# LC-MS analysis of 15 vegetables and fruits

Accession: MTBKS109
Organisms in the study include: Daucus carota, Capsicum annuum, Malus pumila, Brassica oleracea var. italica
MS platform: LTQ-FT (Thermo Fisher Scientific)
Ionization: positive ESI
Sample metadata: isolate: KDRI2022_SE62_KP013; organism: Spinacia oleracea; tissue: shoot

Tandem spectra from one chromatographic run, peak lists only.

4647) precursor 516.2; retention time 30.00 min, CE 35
```
> 268.0 44
> 369.1 125
> 480.1 21
> 498.2 999
```

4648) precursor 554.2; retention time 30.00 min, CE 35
```
> 306.1 58
> 328.2 54
> 363.2 100
> 379.1 236
> 407.2 402
> 425.1 999
> 492.1 47
> 510.2 257
> 536.1 579
> 537.3 227
```

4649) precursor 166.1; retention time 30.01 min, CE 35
```
> 119.9 999
> 148.9 45
```

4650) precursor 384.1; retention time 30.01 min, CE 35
```
> 252.0 999
> 367.1 61
```

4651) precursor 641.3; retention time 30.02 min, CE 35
```
> 227.0 57
> 324.2 35
> 423.2 166
> 445.2 546
> 453.2 67
> 524.4 51
> 542.2 999
> 552.3 738
> 623.3 180
> 624.2 38
```

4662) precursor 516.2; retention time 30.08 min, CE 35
```
> 268.0 40
> 369.1 141
> 480.3 23
> 498.2 999
```

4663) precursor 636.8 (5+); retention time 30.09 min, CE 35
```
> 279.8 124
> 620.2 151
> 621.4 144
> 623.0 136
> 624.9 311
> 626.3 157
> 628.3 355
> 771.0 177
> 869.5 136
> 875.6 999
```

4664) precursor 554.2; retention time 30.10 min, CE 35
```
> 306.1 30
> 363.2 86
> 379.2 288
> 389.1 35
> 407.2 400
> 425.2 999
> 492.3 45
> 510.2 271
> 536.2 459
> 537.1 191
```

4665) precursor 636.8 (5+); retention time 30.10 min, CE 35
```
> 279.9 205
> 621.3 232
> 624.8 417
> 626.5 239
> 628.3 368
> 738.9 202
> 771.0 370
> 869.6 287
> 875.1 736
> 875.9 999
```

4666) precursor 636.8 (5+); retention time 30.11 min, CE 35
```
> 279.8 249
> 621.3 212
> 624.6 396
> 626.5 298
> 628.3 595
> 749.3 250
> 771.1 420
> 869.3 241
> 875.2 999
> 875.9 927
```

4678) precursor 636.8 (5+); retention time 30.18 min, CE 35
```
> 279.7 286
> 623.0 477
> 624.5 302
> 625.2 244
> 628.1 666
> 628.8 360
> 770.3 263
> 869.3 243
> 875.3 999
> 875.9 730
```

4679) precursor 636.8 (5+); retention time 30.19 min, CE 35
```
> 279.7 201
> 621.4 197
> 624.5 379
> 626.5 210
> 628.2 850
> 766.7 285
> 869.7 232
> 875.2 999
> 875.9 733
> 932.9 188
```

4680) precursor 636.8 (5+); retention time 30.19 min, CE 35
```
> 279.8 219
> 617.2 165
> 623.0 150
> 624.6 241
> 625.3 152
> 626.3 169
> 627.2 158
> 628.2 375
> 875.4 999
> 876.2 324
```

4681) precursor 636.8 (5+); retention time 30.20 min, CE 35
```
> 617.4 247
> 621.1 293
> 622.8 295
> 624.7 659
> 626.5 290
> 628.2 754
> 738.3 235
> 771.2 291
> 875.2 999
> 876.0 554
```

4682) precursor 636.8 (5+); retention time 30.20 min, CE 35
```
> 279.8 267
> 624.3 213
> 625.1 341
> 627.0 197
> 627.9 213
> 628.5 507
> 869.3 222
> 875.0 388
> 875.6 999
> 876.5 198
```

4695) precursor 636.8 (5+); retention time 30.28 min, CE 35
```
> 279.8 202
> 619.6 166
> 621.5 163
> 624.6 339
> 628.4 574
> 759.5 161
> 770.9 289
> 869.4 154
> 875.4 999
> 876.5 230
```

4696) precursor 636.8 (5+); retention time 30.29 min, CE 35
```
> 619.4 174
> 621.0 154
> 624.7 286
> 625.4 163
> 626.5 239
> 628.1 419
> 766.3 177
> 771.0 253
> 875.4 999
> 876.2 267
```

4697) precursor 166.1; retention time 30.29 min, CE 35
```
> 119.9 999
> 148.9 45
```

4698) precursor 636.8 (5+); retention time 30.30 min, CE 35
```
> 279.6 195
> 621.3 231
> 623.1 194
> 624.7 716
> 626.5 258
> 628.3 670
> 771.1 267
> 781.1 188
> 875.2 882
> 875.9 999
```

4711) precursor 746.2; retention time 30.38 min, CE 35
```
> 261.0 999
> 287.1 72
> 311.0 88
> 370.8 67
> 389.0 65
> 406.9 73
> 450.9 151
> 563.0 98
> 657.0 63
> 727.2 69
```

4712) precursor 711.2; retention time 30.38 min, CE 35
```
> 304.7 306
> 525.2 293
> 564.7 240
> 637.5 284
> 647.8 595
> 648.8 241
> 673.2 308
> 677.1 309
> 692.2 612
> 693.3 999
```

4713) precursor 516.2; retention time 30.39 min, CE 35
```
> 269.0 28
> 369.1 25
> 370.2 78
> 481.1 21
> 499.2 999
> 500.0 21
> 507.8 21
```

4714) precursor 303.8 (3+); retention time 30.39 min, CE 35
```
> 277.0 109
> 282.7 251
> 288.7 131
> 294.5 98
> 347.4 72
> 387.9 117
> 401.9 133
> 410.9 247
> 419.9 999
> 433.9 73
```

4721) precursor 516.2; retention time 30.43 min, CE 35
```
> 268.0 38
> 369.2 122
> 401.1 20
> 498.2 999
```

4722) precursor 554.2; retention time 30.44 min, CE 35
```
> 306.2 58
> 363.2 85
> 379.1 241
> 407.1 407
> 425.1 999
> 492.2 48
> 508.3 40
> 510.2 303
> 536.2 446
> 537.2 251
```

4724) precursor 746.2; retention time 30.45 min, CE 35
```
> 261.0 999
> 287.0 141
> 310.8 69
> 370.7 160
> 416.8 70
> 451.0 109
> 674.0 68
> 710.7 65
> 727.3 74
> 728.2 137
```

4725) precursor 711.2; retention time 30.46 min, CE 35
```
> 469.6 523
> 525.3 382
> 556.5 292
> 626.1 343
> 666.2 839
> 675.2 459
> 688.8 487
> 692.0 687
> 693.2 999
> 695.5 715
```

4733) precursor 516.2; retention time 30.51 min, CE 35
```
> 268.0 38
> 369.1 120
> 480.1 23
> 498.2 999
```

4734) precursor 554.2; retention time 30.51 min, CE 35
```
> 306.2 42
> 363.2 108
> 379.1 280
> 389.2 39
> 407.1 494
> 425.2 999
> 426.2 41
> 510.2 255
> 536.2 499
> 537.3 228
```

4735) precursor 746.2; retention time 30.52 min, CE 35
```
> 260.9 999
> 269.0 53
> 287.0 68
> 311.0 94
> 370.8 73
> 388.8 97
> 406.7 80
> 450.6 85
> 711.1 130
> 728.2 73
```

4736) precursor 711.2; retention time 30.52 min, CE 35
```
> 335.0 511
> 417.3 405
> 537.8 943
> 548.2 696
> 559.0 860
> 576.9 539
> 648.8 553
> 680.3 999
> 692.2 618
> 693.1 960
```

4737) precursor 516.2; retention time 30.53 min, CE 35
```
> 269.1 20
> 369.1 37
> 370.2 99
> 442.3 21
> 481.2 31
> 499.2 999
```

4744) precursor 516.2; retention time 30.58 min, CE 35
```
> 268.1 47
> 369.1 115
> 401.1 27
> 498.2 999
```

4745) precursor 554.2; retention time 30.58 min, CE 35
```
> 306.1 48
> 363.2 111
> 379.1 284
> 407.2 376
> 425.1 999
> 492.2 56
> 510.3 291
> 535.6 51
> 536.2 436
> 537.2 226
```

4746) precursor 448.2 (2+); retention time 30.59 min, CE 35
```
> 136.0 79
> 253.1 78
> 301.0 62
> 316.1 49
> 389.7 341
> 403.6 999
> 430.3 106
> 439.2 184
> 643.3 544
> 806.3 730
```

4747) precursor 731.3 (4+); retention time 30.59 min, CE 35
```
> 693.3 65
> 793.8 84
> 799.4 74
> 826.4 159
> 831.5 89
> 832.1 248
> 865.3 221
> 898.2 919
> 899.0 999
> 936.5 82
```

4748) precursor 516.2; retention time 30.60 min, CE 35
```
> 268.2 28
> 269.0 33
> 369.2 28
> 370.2 82
> 402.1 40
> 442.3 43
> 481.1 27
> 481.8 26
> 499.2 999
> 500.2 55
```

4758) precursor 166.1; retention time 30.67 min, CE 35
```
> 119.9 999
> 149.0 49
```

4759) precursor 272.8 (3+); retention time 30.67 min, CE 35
```
> 257.5 999
> 336.2 330
> 373.3 21
```

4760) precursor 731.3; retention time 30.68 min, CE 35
```
> 229.1 417
> 666.5 653
> 674.2 999
> 688.9 647
> 693.4 791
> 702.4 603
> 704.8 433
> 709.7 915
> 719.7 699
> 721.7 888
```

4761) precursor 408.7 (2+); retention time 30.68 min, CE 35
```
> 213.1 45
> 246.6 68
> 336.3 997
> 364.2 156
> 365.1 47
> 385.7 529
> 390.1 56
> 400.2 97
> 671.3 999
> 672.3 223
```

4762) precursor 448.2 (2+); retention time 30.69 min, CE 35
```
> 136.0 107
> 389.7 268
> 403.6 999
> 430.1 153
> 431.0 95
> 439.1 193
> 502.1 178
> 506.6 192
> 643.2 381
> 806.4 764
```

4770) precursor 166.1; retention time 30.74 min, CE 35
```
> 119.9 999
> 149.0 46
```

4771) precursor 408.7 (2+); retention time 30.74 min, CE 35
```
> 117.9 34
> 213.0 44
> 246.7 84
> 336.2 999
> 364.2 138
> 385.7 572
> 390.1 54
> 400.0 66
> 671.3 871
> 672.3 232
```

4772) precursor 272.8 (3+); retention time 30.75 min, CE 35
```
> 118.0 23
> 257.4 999
> 258.0 186
> 336.1 413
> 336.8 62
> 373.1 27
```

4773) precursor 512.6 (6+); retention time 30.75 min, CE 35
```
> 465.5 999
> 529.3 200
> 531.8 113
> 536.3 253
> 604.8 186
> 630.6 134
> 634.1 114
> 646.7 346
> 652.7 965
> 714.8 200
```

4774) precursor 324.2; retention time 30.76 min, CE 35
```
> 212.1 33
> 268.1 999
> 314.8 38
```

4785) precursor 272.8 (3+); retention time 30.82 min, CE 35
```
> 257.5 999
> 258.2 53
> 336.2 386
> 336.8 35
```

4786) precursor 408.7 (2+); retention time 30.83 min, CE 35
```
> 118.0 37
> 213.1 29
> 246.7 55
> 310.2 25
> 336.3 999
> 385.8 506
> 390.1 41
> 400.2 76
> 671.3 890
> 672.3 207
```

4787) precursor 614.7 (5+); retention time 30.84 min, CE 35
```
> 586.5 597
> 592.0 999
> 595.6 463
> 705.5 819
> 714.7 454
> 740.2 268
> 745.4 599
> 940.4 314
> 978.7 222
> 1071.4 229
```

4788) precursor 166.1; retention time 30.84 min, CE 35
```
> 119.9 999
> 148.9 51
```

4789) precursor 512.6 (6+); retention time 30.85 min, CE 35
```
> 310.7 121
> 465.5 999
> 529.3 135
> 532.4 94
> 536.4 234
> 604.7 151
> 633.8 107
> 646.7 384
> 652.7 804
> 714.5 115
```

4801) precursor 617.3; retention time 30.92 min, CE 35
```
> 480.2 123
> 498.1 158
> 550.3 42
> 599.2 999
```

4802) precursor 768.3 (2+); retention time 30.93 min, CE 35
```
> 678.0 52
> 687.0 126
> 730.9 50
> 739.8 74
> 745.5 181
> 750.3 234
> 750.9 202
> 754.5 451
> 759.5 999
> 940.3 47
```

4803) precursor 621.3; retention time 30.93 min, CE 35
```
> 245.1 368
> 287.1 42
> 341.1 39
> 342.2 36
> 377.2 999
> 474.3 97
> 489.2 632
> 531.1 110
> 603.3 59
> 611.6 49
```

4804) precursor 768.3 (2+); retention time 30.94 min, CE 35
```
> 687.0 84
> 731.2 57
> 739.5 64
> 745.5 117
> 750.3 142
> 750.9 120
> 751.5 90
> 754.6 460
> 759.5 999
> 760.4 104
```

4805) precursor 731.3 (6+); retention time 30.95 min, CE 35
```
> 520.3 109
> 693.4 215
> 793.7 194
> 799.4 488
> 822.7 184
> 826.2 443
> 828.5 126
> 831.9 999
> 898.4 690
> 899.1 466
```

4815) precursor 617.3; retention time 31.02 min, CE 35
```
> 480.2 124
> 498.1 184
> 581.3 27
> 599.3 999
```

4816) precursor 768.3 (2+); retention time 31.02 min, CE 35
```
> 677.8 55
> 687.0 124
> 731.0 53
> 736.8 51
> 739.5 65
> 742.2 37
> 745.6 208
> 750.5 536
> 754.5 497
> 759.5 999
```

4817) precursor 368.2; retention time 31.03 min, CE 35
```
> 211.1 98
> 230.8 74
> 248.9 189
> 252.0 172
> 287.2 240
> 315.0 999
> 333.0 161
> 350.4 192
> 356.2 59
> 359.2 82
```
